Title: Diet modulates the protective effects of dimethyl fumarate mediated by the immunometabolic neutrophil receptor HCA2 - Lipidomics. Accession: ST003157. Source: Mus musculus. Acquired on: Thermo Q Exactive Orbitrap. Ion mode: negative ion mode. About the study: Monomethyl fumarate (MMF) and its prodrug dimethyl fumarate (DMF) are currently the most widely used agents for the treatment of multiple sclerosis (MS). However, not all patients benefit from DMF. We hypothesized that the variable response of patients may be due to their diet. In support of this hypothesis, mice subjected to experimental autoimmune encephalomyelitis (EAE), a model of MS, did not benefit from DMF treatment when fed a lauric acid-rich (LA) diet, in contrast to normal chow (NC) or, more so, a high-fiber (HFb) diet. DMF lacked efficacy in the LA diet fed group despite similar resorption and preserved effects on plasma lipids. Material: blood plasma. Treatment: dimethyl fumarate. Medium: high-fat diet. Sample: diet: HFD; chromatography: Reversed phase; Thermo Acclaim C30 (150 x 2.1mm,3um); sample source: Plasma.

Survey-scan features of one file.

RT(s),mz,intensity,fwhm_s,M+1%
2205,1268.772,3.3e5,9,32
2205,969.838,3.0e5,9,-
2205,1071.819,2.7e5,7,-
2205,1146.814,2.7e5,9,28
2205,1214.803,2.7e5,9,-
2205,826.854,2.7e5,9,-
2205,935.843,2.6e5,9,-
2205,901.849,2.6e5,11,-
2205,1350.775,2.4e5,9,-
2205,962.829,2.4e5,9,-
2205,1105.814,2.3e5,9,-
2205,384.935,2.2e5,9,-
2205,1037.825,2.2e5,9,43
2205,1003.832,2.2e5,9,-
2205,1404.746,2.1e5,9,31
2205,1282.788,2.1e5,9,-
2205,1098.804,2.1e5,13,-
2205,1418.763,2.0e5,9,-
2205,1336.758,2.0e5,9,30
2205,466.938,2.0e5,9,-
2205,867.856,1.9e5,9,-
2205,1030.818,1.9e5,9,-
2205,894.842,1.9e5,7,-
2205,316.947,1.9e5,10,-
2205,758.867,1.7e5,9,-
2205,1173.799,1.6e5,9,-
2205,799.869,1.6e5,9,-
2205,752.904,1.5e5,10,-
2205,684.917,1.4e5,12,-
2205,1207.794,1.4e5,10,-
2205,765.875,1.4e5,9,-
2205,1343.766,1.4e5,9,-
2205,976.846,1.4e5,9,-
2205,731.881,1.3e5,10,-
2205,833.862,1.3e5,9,56
2205,820.892,1.3e5,12,-
2205,697.887,1.2e5,10,-
2205,1275.779,1.2e5,7,-
2205,956.868,1.2e5,10,-
2205,1554.737,1.2e5,7,-
2205,1486.746,1.1e5,7,62
2205,1540.724,1.1e5,7,-
2205,616.930,1.1e5,359,-
2205,690.880,1.1e5,7,-
2205,1302.765,1.1e5,9,-
2205,888.881,1.0e5,43,-
2205,840.871,9.1e4,9,-
2205,1106.802,9.0e4,9,-
2205,548.942,8.6e4,9,-
2205,1309.771,8.1e4,11,-
2205,970.827,8.0e4,9,-
2205,1234.775,8.0e4,13,-
2205,1160.831,8.0e4,10,-
2205,672.860,5.6e4,11,-
2205,668.842,5.4e4,10,-
2205,736.830,5.2e4,13,-
2205,330.963,5.1e4,11,-
2205,1622.721,5.1e4,10,-
2205,1052.827,4.6e4,13,-
2205,398.951,4.1e4,8,-
2207,329.030,3.7e5,7,-
2207,351.012,2.3e5,5,-
2207,762.851,2.2e5,7,-
2207,830.839,1.9e5,5,-
2207,419.000,1.3e5,5,-
2207,486.987,9.3e4,5,-
2207,560.903,9.0e4,11,-
2207,834.849,8.1e4,16,-
2207,630.887,7.3e4,16,-
2207,766.861,7.1e4,16,-
2207,902.838,6.4e4,16,-
2207,782.916,5.9e4,10,-
2207,850.902,5.6e4,11,-
2207,714.928,5.4e4,11,-
2209,694.863,2.1e5,8,-
2210,383.983,2.6e5,6,-
2210,458.002,2.1e5,6,26
2210,512.801,1.6e5,12,-
2210,532.020,1.4e5,8,-
2210,606.040,8.1e4,9,55
2210,494.791,5.5e4,6,-
2210,496.791,4.0e4,12,-
2210,326.904,3.8e4,9,-
2212,336.859,1.4e5,6,-
2212,394.891,1.4e5,7,-
2212,472.834,1.0e5,9,-
2212,666.842,9.7e4,7,-
2212,734.830,9.5e4,7,-
2212,598.854,8.4e4,7,-
2212,698.875,8.3e4,17,-
2212,553.804,7.4e4,7,-
2212,816.832,6.9e4,6,-
2212,680.858,6.6e4,7,-
2212,887.898,5.9e4,10,-
2212,955.885,5.6e4,11,-
2212,916.854,5.2e4,7,-
2212,780.878,5.1e4,7,-
2212,1091.861,4.9e4,6,-
2212,1179.788,4.9e4,6,-
2212,344.006,4.8e4,12,-
2212,544.882,4.4e4,4,-
2212,612.870,4.3e4,7,-
2212,567.820,4.1e4,9,-
2214,469.783,2.3e5,10,-
2214,483.799,2.2e5,6,-
2214,500.785,1.2e5,48,-
2214,514.801,8.8e4,32,-
2214,497.814,8.5e4,9,-
2214,465.788,6.1e4,9,-
2214,670.733,5.3e4,9,-
2214,479.804,4.9e4,9,-
2214,510.806,4.3e4,9,-
2216,547.959,4.9e4,23,-
2222,650.871,4.1e4,20,-
2231,483.800,6.9e4,8,-
2241,483.799,8.2e4,8,-
2253,469.783,9.4e4,8,-
2253,483.799,8.1e4,5,-
2253,352.855,3.8e4,13,-
